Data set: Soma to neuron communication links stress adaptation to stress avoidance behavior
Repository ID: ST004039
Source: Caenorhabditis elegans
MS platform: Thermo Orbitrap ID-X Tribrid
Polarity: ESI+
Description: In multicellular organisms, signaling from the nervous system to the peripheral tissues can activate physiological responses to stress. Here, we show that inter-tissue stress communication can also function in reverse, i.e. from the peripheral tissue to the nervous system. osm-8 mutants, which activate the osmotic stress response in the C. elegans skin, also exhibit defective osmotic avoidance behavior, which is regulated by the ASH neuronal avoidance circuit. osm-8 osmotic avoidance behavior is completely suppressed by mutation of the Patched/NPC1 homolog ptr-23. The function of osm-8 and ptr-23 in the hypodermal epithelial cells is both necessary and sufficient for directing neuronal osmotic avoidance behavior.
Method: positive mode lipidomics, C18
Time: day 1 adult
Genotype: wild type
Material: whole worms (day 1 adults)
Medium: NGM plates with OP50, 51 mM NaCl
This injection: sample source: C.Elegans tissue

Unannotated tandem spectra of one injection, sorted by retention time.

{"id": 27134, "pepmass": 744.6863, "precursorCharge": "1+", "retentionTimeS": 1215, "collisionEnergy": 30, "peaks": [[81.0698, 673], [85.1007, 855], [88.1118, 883], [97.1009, 999], [157.8542, 722], [305.2459, 946], [339.8536, 730], [460.7376, 735], [473.1781, 731], [688.5695, 769]]}

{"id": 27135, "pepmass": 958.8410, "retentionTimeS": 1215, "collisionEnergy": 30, "peaks": [[105.0701, 269], [109.1012, 358], [117.0697, 685], [119.0856, 646], [121.1014, 574], [129.0697, 304], [131.0855, 999], [134.1040, 378], [145.1018, 390], [147.1167, 351], [159.1175, 416], [201.1637, 564], [202.1676, 392], [213.7628, 268], [285.7734, 311], [345.8756, 275], [353.3038, 422], [354.3101, 519], [551.5381, 401], [638.5247, 565], [639.5351, 669], [902.5901, 271]]}

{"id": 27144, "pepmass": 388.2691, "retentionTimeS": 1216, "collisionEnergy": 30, "peaks": [[88.1118, 999], [102.1275, 286], [118.1049, 86], [361.7411, 84]]}

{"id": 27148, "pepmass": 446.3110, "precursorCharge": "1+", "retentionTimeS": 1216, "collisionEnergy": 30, "peaks": [[85.9483, 74], [88.1119, 999], [102.1275, 428], [319.2444, 92]]}

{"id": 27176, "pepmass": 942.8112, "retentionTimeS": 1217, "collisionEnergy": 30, "peaks": [[283.1996, 359], [339.2894, 606], [603.5347, 652], [605.5452, 999], [623.5051, 422]]}

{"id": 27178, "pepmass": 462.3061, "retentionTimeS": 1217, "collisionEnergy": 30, "peaks": [[88.1119, 999], [102.1271, 480], [202.9473, 77], [211.9267, 99]]}

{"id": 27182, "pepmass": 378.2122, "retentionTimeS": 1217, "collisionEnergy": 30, "peaks": [[88.1119, 999], [105.8819, 353], [132.8217, 345], [364.2576, 388]]}

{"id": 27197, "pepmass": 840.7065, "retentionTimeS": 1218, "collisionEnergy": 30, "peaks": [[95.0854, 483], [109.1009, 545], [172.8004, 585], [356.2315, 454], [466.3267, 528], [555.4351, 645], [575.5073, 999], [693.9747, 542], [840.7153, 910]]}

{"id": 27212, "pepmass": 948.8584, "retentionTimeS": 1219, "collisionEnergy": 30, "peaks": [[102.1279, 537], [112.0872, 341], [118.0782, 395], [151.9402, 373], [280.2712, 403], [296.9305, 380], [603.5295, 852], [614.8103, 392], [616.5423, 532], [617.5455, 999]]}

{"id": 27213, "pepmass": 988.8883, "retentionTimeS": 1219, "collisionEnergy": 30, "peaks": [[188.2130, 901], [332.8139, 908], [433.1252, 910], [853.7787, 926], [963.4150, 999]]}

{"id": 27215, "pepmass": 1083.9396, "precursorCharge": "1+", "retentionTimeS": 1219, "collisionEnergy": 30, "peaks": [[310.3095, 852], [481.7777, 744], [566.1312, 607], [589.5556, 999]]}

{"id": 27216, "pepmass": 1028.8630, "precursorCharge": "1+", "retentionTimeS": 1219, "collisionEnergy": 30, "peaks": [[332.1205, 832], [729.8768, 807], [736.4009, 999]]}

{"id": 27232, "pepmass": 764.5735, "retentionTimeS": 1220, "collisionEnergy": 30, "peaks": [[88.1118, 88], [102.1275, 999]]}

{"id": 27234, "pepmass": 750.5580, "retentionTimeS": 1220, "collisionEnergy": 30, "peaks": [[88.1119, 999], [102.1275, 42]]}

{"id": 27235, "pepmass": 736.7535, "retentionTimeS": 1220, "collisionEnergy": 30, "peaks": [[88.1119, 999], [102.1275, 98], [195.1428, 55], [334.0714, 57]]}

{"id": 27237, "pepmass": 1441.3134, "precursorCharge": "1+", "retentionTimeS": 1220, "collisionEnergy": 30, "peaks": [[149.9639, 893], [185.8227, 779], [199.9794, 707], [224.1866, 823], [277.1036, 796], [315.7283, 810], [334.7769, 818], [345.7820, 757], [367.0819, 706], [392.2763, 712], [421.1725, 766], [449.8792, 831], [461.2656, 720], [475.2578, 721], [504.1085, 768], [519.9849, 719], [531.2814, 775], [546.7979, 819], [553.3861, 868], [573.0215, 742], [622.9541, 741], [644.8317, 746], [679.8009, 714], [712.8816, 811], [771.3766, 926], [912.0018, 849], [1109.5845, 866], [1113.1311, 999], [1122.8510, 776], [1123.6615, 714], [1186.0471, 836], [1275.1031, 735], [1291.6985, 747], [1305.1094, 782], [1346.3223, 814], [1382.3967, 788]]}

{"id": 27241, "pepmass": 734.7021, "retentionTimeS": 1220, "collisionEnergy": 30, "peaks": [[84.1120, 618], [88.1118, 999], [420.0330, 545], [476.5398, 585], [599.1341, 606]]}

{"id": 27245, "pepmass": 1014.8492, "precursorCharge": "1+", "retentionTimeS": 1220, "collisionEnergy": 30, "peaks": [[205.8718, 999], [251.8794, 889], [466.4999, 914], [640.5444, 911]]}

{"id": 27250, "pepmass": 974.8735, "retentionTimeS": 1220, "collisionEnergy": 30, "peaks": [[102.1278, 999], [124.1476, 326], [152.6462, 372], [223.5769, 330], [956.8093, 453]]}

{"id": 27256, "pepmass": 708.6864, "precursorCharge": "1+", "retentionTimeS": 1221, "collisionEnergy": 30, "peaks": [[88.1120, 999], [125.8750, 458], [389.1320, 470], [398.8113, 422], [433.9501, 424], [551.3267, 463], [562.6046, 416], [607.3992, 613]]}

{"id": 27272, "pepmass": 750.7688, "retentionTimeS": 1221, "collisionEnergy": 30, "peaks": [[88.1119, 999], [89.1153, 23], [102.1277, 52]]}

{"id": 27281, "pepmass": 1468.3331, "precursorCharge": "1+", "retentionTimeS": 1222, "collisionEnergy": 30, "peaks": [[227.1419, 981], [345.7682, 974], [352.7246, 999]]}

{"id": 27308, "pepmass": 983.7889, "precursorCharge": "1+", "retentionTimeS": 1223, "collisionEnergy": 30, "peaks": [[163.0369, 301], [310.3104, 999], [446.3046, 310], [489.9187, 311], [577.5590, 650]]}

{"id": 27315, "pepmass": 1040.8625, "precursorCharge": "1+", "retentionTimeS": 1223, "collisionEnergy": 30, "peaks": [[185.4161, 999], [207.8526, 865], [558.5286, 942], [653.5928, 941]]}

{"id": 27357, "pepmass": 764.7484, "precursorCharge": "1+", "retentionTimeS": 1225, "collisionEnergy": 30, "peaks": [[88.1119, 999], [89.1150, 23], [102.1275, 138]]}

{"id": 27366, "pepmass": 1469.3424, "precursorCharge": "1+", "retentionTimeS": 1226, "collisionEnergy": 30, "peaks": [[170.2879, 787], [254.7089, 999], [551.6398, 942], [628.5381, 775], [864.3891, 837]]}

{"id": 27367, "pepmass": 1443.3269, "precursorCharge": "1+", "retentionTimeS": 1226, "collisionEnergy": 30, "peaks": [[251.9870, 999], [587.6698, 767], [1245.5577, 902], [1293.6927, 921]]}

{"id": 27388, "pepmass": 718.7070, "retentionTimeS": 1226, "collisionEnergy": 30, "peaks": [[102.1273, 993], [108.5308, 935], [235.6649, 991], [298.4014, 999]]}

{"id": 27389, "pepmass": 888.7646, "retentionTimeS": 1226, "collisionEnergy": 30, "peaks": [[102.1274, 999], [575.5029, 29], [589.5222, 33], [603.5342, 33], [673.4700, 22]]}

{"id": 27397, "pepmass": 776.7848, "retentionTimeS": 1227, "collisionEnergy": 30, "peaks": [[102.1275, 999]]}

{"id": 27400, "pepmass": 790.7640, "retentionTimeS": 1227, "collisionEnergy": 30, "peaks": [[88.1119, 999]]}

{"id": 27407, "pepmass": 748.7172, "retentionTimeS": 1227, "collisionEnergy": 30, "peaks": [[88.1122, 999], [91.6793, 422], [186.8280, 439]]}

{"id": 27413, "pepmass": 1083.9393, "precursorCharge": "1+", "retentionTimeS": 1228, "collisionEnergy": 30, "peaks": [[125.1346, 240], [232.2367, 279], [307.3004, 599], [310.3106, 999], [391.4013, 246], [422.3152, 248], [498.1000, 232], [589.5491, 437], [652.4717, 257], [988.1205, 319]]}

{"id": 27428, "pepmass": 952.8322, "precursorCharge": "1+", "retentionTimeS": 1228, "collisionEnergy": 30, "peaks": [[102.1274, 999]]}

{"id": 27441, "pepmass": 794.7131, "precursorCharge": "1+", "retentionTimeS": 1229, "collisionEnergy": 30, "peaks": [[95.0854, 623], [96.0888, 293], [97.1011, 432], [109.1018, 391], [121.1010, 554], [123.1168, 416], [124.1196, 407], [149.1328, 368], [496.4362, 289], [508.4436, 825], [509.4503, 999], [510.4480, 412], [536.4702, 833], [537.4824, 463], [549.4838, 568], [550.4923, 639], [551.4964, 761], [552.4965, 514], [602.2059, 359]]}

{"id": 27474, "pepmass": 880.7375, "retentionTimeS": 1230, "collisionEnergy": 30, "peaks": [[95.0852, 818], [97.1015, 436], [102.1280, 366], [107.0860, 333], [109.1014, 628], [121.1014, 361], [135.1172, 385], [159.1166, 290], [247.2349, 249], [250.9384, 226], [338.9249, 243], [561.4885, 706], [600.5047, 376], [880.7463, 999]]}

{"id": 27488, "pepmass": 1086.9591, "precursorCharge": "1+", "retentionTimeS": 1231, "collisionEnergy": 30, "peaks": [[227.6769, 447], [310.3084, 603], [328.4699, 412], [591.5634, 690], [592.5737, 999]]}

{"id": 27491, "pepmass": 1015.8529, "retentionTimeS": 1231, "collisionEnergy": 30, "peaks": [[110.9615, 670], [112.0223, 679], [118.0245, 654], [131.0278, 745], [145.9063, 777], [177.2198, 675], [201.0399, 653], [215.9874, 694], [228.1078, 705], [244.2497, 790], [252.7218, 746], [256.2202, 699], [265.2290, 776], [268.7927, 730], [299.0252, 880], [323.2813, 741], [442.6914, 836], [454.8437, 731], [455.8253, 688], [475.1107, 800], [495.2413, 693], [551.2672, 730], [564.8456, 819], [580.7559, 800], [589.3433, 667], [669.7030, 656], [677.9706, 781], [725.7875, 820], [730.7736, 808], [818.6277, 803], [849.3941, 772], [876.5102, 760], [884.5508, 999], [977.6965, 663], [1003.1895, 690], [1008.9921, 821]]}

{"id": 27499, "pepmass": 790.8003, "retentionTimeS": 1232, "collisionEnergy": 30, "peaks": [[102.1275, 999]]}

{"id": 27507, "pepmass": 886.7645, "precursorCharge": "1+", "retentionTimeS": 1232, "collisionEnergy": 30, "peaks": [[93.0703, 426], [95.0856, 999], [97.1012, 577], [101.0644, 362], [109.1009, 613], [109.8538, 315], [110.1045, 412], [121.1018, 566], [122.1047, 469], [135.1176, 419], [162.1357, 366], [260.1483, 382], [368.7714, 324], [455.1135, 297], [564.5049, 476], [565.5107, 797], [566.5091, 916], [587.4988, 328], [589.5305, 449], [591.5229, 583]]}
